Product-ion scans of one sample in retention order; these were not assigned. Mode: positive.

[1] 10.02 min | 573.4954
m/z & int % \\
572.0323 & 5 \\
573.4142 & 14 \\
573.4966 & 100 \\

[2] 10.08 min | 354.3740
m/z & int % \\
102.0927 & 3 \\
125.0005 & 6 \\
184.0747 & 38 \\
185.0770 & 3 \\
208.2073 & 14 \\
209.2089 & 2 \\
236.2388 & 11 \\
237.2420 & 3 \\
284.2960 & 47 \\
285.3001 & 11 \\
354.3741 & 100 \\

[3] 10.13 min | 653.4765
m/z & int % \\
184.0740 & 8 \\
273.1871 & 5 \\
317.2115 & 5 \\
337.2749 & 5 \\
651.4592 & 6 \\
653.4755 & 100 \\

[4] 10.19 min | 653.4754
m/z & int % \\
281.3017 & 2 \\
317.2090 & 6 \\
338.2740 & 2 \\
373.2385 & 3 \\
651.4612 & 37 \\
653.4751 & 100 \\

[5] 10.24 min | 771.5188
m/z & int % \\
95.0868 & 3 \\
121.1019 & 2 \\
135.1169 & 2 \\
137.1352 & 2 \\
163.1475 & 2 \\
175.1497 & 3 \\
184.0743 & 100 \\
185.0763 & 6 \\
245.2274 & 4 \\
263.2375 & 11 \\
337.2730 & 15 \\
338.2780 & 2 \\
599.5038 & 91 \\
600.5067 & 38 \\
601.5087 & 8 \\
627.5424 & 2 \\

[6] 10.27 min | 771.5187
m/z & int % \\
81.0714 & 3 \\
95.0861 & 3 \\
109.1019 & 3 \\
121.1012 & 3 \\
123.1166 & 3 \\
135.1181 & 2 \\
137.1314 & 2 \\
161.1329 & 3 \\
184.0746 & 97 \\
185.0777 & 8 \\
245.2253 & 4 \\
263.2384 & 9 \\
264.2416 & 3 \\
319.2657 & 2 \\
337.2757 & 14 \\
338.2808 & 5 \\
339.2869 & 2 \\
599.5047 & 100 \\
600.5071 & 50 \\
601.5110 & 7 \\

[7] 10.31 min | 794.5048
m/z & int % \\
95.0866 & 3 \\
184.0741 & 34 \\
185.0771 & 4 \\
186.0775 & 2 \\
195.0035 & 100 \\
196.0072 & 3 \\
198.0906 & 5 \\
263.2393 & 3 \\
439.2249 & 2 \\
513.2571 & 2 \\
599.5055 & 15 \\
600.5046 & 7 \\
601.5120 & 2 \\
621.4846 & 12 \\
622.4921 & 5 \\
623.4918 & 2 \\
794.5021 & 17 \\

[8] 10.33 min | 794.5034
m/z & int % \\
184.0740 & 34 \\
185.0776 & 6 \\
186.0788 & 3 \\
195.0036 & 100 \\
196.0064 & 4 \\
198.0896 & 4 \\
263.2333 & 3 \\
513.2585 & 2 \\
599.5012 & 17 \\
600.5092 & 6 \\
601.5059 & 2 \\
621.4849 & 13 \\
622.4902 & 4 \\
639.4959 & 2 \\
794.5010 & 14 \\

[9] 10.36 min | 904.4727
m/z & int % \\
95.0867 & 3 \\
104.1083 & 8 \\
152.0737 & 3 \\
188.0931 & 2 \\
220.0380 & 3 \\
268.0040 & 3 \\
283.0229 & 3 \\
283.9955 & 4 \\
289.9849 & 2 \\
303.9880 & 6 \\
305.9814 & 100 \\
306.9824 & 21 \\
307.9836 & 10 \\
598.4932 & 2 \\
599.5052 & 37 \\
600.5103 & 17 \\
601.5032 & 5 \\
603.5345 & 4 \\
619.4714 & 2 \\
626.2513 & 2 \\
759.4550 & 2 \\
760.4802 & 2 \\
818.5338 & 3 \\
901.4551 & 3 \\
902.4791 & 3 \\
902.7357 & 3 \\
904.4776 & 46 \\

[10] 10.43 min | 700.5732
m/z & int % \\
125.0004 & 2 \\
184.0740 & 100 \\
185.0773 & 3 \\
208.2069 & 6 \\
224.2388 & 8 \\
236.2381 & 72 \\
237.2410 & 13 \\
254.2485 & 10 \\
337.2751 & 3 \\
490.4992 & 2 \\
502.4982 & 6 \\
503.5041 & 2 \\
504.5116 & 3 \\
520.5114 & 15 \\
521.5149 & 5 \\
682.5636 & 7 \\
683.5648 & 3 \\

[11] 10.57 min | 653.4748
m/z & int % \\
317.2103 & 14 \\
318.2123 & 3 \\
319.2203 & 2 \\
337.2719 & 3 \\
338.2822 & 1 \\
339.2866 & 3 \\
373.2363 & 5 \\
374.2423 & 2 \\
653.4753 & 100 \\

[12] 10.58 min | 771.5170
m/z & int % \\
81.0700 & 3 \\
95.0843 & 4 \\
107.0853 & 3 \\
109.1015 & 2 \\
121.1023 & 2 \\
123.1178 & 2 \\
133.1019 & 2 \\
135.1163 & 4 \\
137.1340 & 3 \\
147.1158 & 2 \\
163.1505 & 3 \\
184.0742 & 81 \\
185.0761 & 4 \\
245.2252 & 3 \\
263.2389 & 10 \\
337.2744 & 16 \\
338.2733 & 3 \\
599.5034 & 100 \\
600.5045 & 45 \\
601.5105 & 9 \\
602.5195 & 3 \\
709.4948 & 2 \\

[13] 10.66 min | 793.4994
m/z & int % \\
184.0748 & 53 \\
185.0779 & 9 \\
186.0782 & 3 \\
190.9010 & 3 \\
195.0038 & 100 \\
196.0054 & 3 \\
198.0915 & 2 \\
263.2377 & 4 \\
305.9849 & 2 \\
513.2589 & 3 \\
599.5040 & 19 \\
600.5055 & 7 \\
601.5118 & 4 \\
621.4861 & 13 \\
622.4962 & 4 \\
789.6089 & 2 \\
790.6191 & 4 \\
793.4987 & 29 \\

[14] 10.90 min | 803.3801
m/z & int % \\
146.9827 & 4 \\
184.0732 & 20 \\
195.0882 & 2 \\
621.4872 & 6 \\
622.4919 & 2 \\
635.4655 & 100 \\
636.4689 & 43 \\
637.4677 & 7 \\
745.4753 & 4 \\

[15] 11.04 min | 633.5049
m/z & int % \\
121.1029 & 6 \\
149.1385 & 4 \\
219.1725 & 4 \\
265.2522 & 4 \\
277.2144 & 4 \\
313.2732 & 4 \\
319.2216 & 6 \\
337.2739 & 7 \\
339.2880 & 21 \\
341.3014 & 4 \\
615.5001 & 5 \\
617.5104 & 4 \\
631.4909 & 100 \\
633.5049 & 80 \\

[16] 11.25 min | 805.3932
m/z & int % \\
146.9828 & 10 \\
184.0737 & 17 \\
599.5031 & 5 \\
600.5201 & 3 \\
621.4842 & 11 \\
622.4856 & 6 \\
635.5217 & 3 \\
637.4806 & 100 \\
638.4827 & 53 \\
639.4918 & 10 \\
640.4948 & 2 \\
745.4811 & 8 \\
746.4836 & 3 \\

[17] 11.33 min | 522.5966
m/z & int % \\
236.2389 & 5 \\
522.5983 & 100 \\

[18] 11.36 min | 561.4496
m/z & int % \\
206.1913 & 10 \\
282.2795 & 100 \\
283.2855 & 16 \\
299.3051 & 10 \\
300.2914 & 23 \\
304.2633 & 20 \\
310.3122 & 15 \\
559.3726 & 8 \\
559.4219 & 9 \\
559.5182 & 69 \\
561.4510 & 62 \\

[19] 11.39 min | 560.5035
m/z & int % \\
261.2242 & 1 \\
282.2796 & 5 \\
283.2824 & 2 \\
304.2647 & 16 \\
305.2689 & 3 \\
322.2729 & 2 \\
560.5015 & 100 \\

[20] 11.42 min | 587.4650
m/z & int % \\
304.2658 & 70 \\
305.2662 & 17 \\
306.2806 & 6 \\
308.2579 & 3 \\
308.2961 & 93 \\
309.2972 & 22 \\
310.2932 & 3 \\
322.2762 & 7 \\
326.3075 & 26 \\
327.3091 & 4 \\
584.4763 & 5 \\
587.4653 & 100 \\

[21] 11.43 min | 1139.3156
m/z & int % \\
307.2675 & 8 \\
309.2808 & 22 \\
310.2870 & 6 \\
1136.8290 & 4 \\
1137.3229 & 4 \\
1139.3091 & 100 \\

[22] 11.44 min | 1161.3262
m/z & int % \\
307.2670 & 3 \\
309.2785 & 23 \\
310.2863 & 5 \\
1159.3479 & 4 \\
1161.3248 & 100 \\

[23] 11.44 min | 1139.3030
m/z & int % \\
307.2659 & 5 \\
309.2826 & 19 \\
310.2760 & 5 \\
1139.3048 & 100 \\

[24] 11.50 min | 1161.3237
m/z & int % \\
265.2594 & 3 \\
307.2694 & 4 \\
309.2822 & 31 \\
310.2862 & 8 \\
1161.3214 & 100 \\

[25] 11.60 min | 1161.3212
m/z & int % \\
307.2606 & 3 \\
309.2781 & 15 \\
310.2822 & 5 \\
1158.8455 & 5 \\
1159.3558 & 3 \\
1161.3210 & 100 \\

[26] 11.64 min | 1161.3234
m/z & int % \\
307.2646 & 4 \\
308.2648 & 2 \\
309.2792 & 24 \\
310.2848 & 7 \\
1158.3320 & 3 \\
1158.8436 & 3 \\
1159.3450 & 3 \\
1161.3204 & 100 \\

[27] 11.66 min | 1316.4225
m/z & int % \\
121.1011 & 2 \\
133.0878 & 2 \\
265.2554 & 3 \\
309.2790 & 52 \\
310.2845 & 10 \\
569.4053 & 2 \\
657.4546 & 2 \\
745.5062 & 2 \\
1313.4454 & 2 \\
1313.9469 & 5 \\
1314.4095 & 3 \\
1314.9000 & 3 \\
1316.4219 & 100 \\

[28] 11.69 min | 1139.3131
m/z & int % \\
265.2574 & 4 \\
308.2658 & 3 \\
309.2800 & 19 \\
310.2794 & 4 \\
1135.8082 & 2 \\
1136.3228 & 3 \\
1136.8131 & 3 \\
1139.3088 & 100 \\

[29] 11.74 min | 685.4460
m/z & int % \\
627.5004 & 10 \\
628.4946 & 6 \\
685.4370 & 100 \\

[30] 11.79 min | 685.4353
m/z & int % \\
685.2955 & 1 \\
685.4361 & 100 \\

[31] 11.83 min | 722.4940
m/z & int % \\
439.2030 & 3 \\
495.2667 & 10 \\
496.2766 & 4 \\
551.3323 & 11 \\
552.3325 & 4 \\
607.3922 & 12 \\
608.3966 & 5 \\
653.5114 & 3 \\
663.4570 & 10 \\
664.4562 & 5 \\
685.4347 & 100 \\
686.4399 & 30 \\
687.4523 & 2 \\

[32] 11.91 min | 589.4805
m/z & int % \\
306.2812 & 61 \\
307.2847 & 11 \\
308.2953 & 22 \\
309.2959 & 7 \\
309.3285 & 11 \\
310.3112 & 66 \\
311.3125 & 5 \\
324.2914 & 10 \\
327.3396 & 19 \\
587.5508 & 71 \\
589.4821 & 100 \\

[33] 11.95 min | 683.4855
m/z & int % \\
90.9771 & 4 \\
615.4965 & 100 \\
616.4974 & 38 \\
617.5046 & 6 \\

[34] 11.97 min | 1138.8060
m/z & int % \\
307.2646 & 8 \\
309.2803 & 17 \\
310.2821 & 4 \\
1136.3337 & 5 \\
1136.8129 & 5 \\
1138.8058 & 100 \\

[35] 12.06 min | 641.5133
m/z & int % \\
283.2652 & 10 \\
311.2941 & 7 \\
639.4195 & 5 \\
639.5897 & 9 \\
641.5117 & 100 \\

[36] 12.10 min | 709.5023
m/z & int % \\
339.2980 & 4 \\
641.5147 & 100 \\
642.5162 & 46 \\
643.5228 & 13 \\
707.4482 & 4 \\

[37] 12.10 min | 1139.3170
m/z & int % \\
263.2363 & 2 \\
265.2505 & 2 \\
307.2630 & 5 \\
308.2670 & 2 \\
309.2798 & 13 \\
310.2869 & 6 \\
1136.3230 & 2 \\
1136.8318 & 3 \\
1137.3392 & 3 \\
1139.3092 & 100 \\

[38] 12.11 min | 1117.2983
m/z & int % \\
309.2806 & 21 \\
310.2845 & 5 \\
1113.2904 & 14 \\
1113.7874 & 17 \\
1114.2938 & 14 \\
1114.8071 & 13 \\
1117.2970 & 100 \\

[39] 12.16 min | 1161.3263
m/z & int % \\
307.2661 & 3 \\
309.2783 & 11 \\
310.2783 & 2 \\
1158.8479 & 2 \\
1159.3512 & 2 \\
1161.3243 & 100 \\

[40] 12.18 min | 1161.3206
m/z & int % \\
265.2579 & 2 \\
307.2650 & 4 \\
309.2793 & 12 \\
310.2845 & 2 \\
1117.3013 & 2 \\
1158.3300 & 2 \\
1161.3224 & 100 \\

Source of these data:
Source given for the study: food metagenome
Mass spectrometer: maXis
Study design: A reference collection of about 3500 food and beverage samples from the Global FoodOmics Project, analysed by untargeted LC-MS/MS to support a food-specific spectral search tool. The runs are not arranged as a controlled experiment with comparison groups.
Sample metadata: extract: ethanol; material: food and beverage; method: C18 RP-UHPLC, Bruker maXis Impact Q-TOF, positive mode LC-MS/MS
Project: Global Foodomics dataset 3500
